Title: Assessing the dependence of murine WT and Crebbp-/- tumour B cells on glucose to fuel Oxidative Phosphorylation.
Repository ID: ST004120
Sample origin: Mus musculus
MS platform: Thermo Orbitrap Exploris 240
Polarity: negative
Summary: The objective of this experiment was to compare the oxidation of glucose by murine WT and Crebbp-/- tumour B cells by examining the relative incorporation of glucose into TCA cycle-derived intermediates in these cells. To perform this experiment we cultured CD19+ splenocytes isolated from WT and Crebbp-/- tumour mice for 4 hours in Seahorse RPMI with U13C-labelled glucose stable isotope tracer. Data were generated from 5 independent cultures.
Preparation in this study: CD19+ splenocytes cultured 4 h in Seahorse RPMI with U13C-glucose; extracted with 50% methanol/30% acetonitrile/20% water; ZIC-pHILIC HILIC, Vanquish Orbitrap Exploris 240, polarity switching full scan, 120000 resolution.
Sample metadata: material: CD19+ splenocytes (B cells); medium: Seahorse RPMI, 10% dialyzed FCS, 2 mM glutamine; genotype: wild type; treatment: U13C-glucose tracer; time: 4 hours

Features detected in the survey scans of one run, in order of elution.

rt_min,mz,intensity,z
1.57,201.113,7.7e4,-
1.57,181.087,7.5e4,-
1.57,255.088,7.3e4,-
1.57,240.144,6.8e4,-
1.57,210.077,6.7e4,-
1.57,211.061,6.6e4,-
1.59,185.087,6.9e5,1
1.59,183.078,5.8e5,-
1.59,183.087,5.5e5,-
1.59,185.089,4.1e5,1
1.59,171.066,3.8e5,-
1.59,311.114,3.5e5,-
1.59,101.061,3.1e5,-
1.59,201.077,3.0e5,-
1.59,243.087,2.7e5,-
1.59,215.092,2.4e5,-
1.59,173.046,2.2e5,-
1.59,217.108,2.1e5,-
1.59,227.093,2.0e5,-
1.59,199.061,2.0e5,-
1.59,187.097,1.8e5,-
1.59,185.046,1.8e5,-
1.59,156.067,1.5e5,-
1.59,312.145,1.5e5,-
1.59,129.056,1.5e5,-
1.59,207.066,1.4e5,-
1.59,183.048,1.3e5,-
1.59,313.129,1.3e5,-
1.59,181.062,1.2e5,-
1.59,297.134,1.2e5,-
1.59,285.134,1.2e5,-
1.59,242.103,1.1e5,-
1.59,173.082,1.1e5,-
1.59,189.077,1.0e5,-
1.59,203.056,1.0e5,-
1.59,233.103,9.5e4,-
1.59,240.088,9.3e4,-
1.59,282.135,8.8e4,-
1.59,471.313,8.4e4,-
1.59,229.108,8.4e4,-
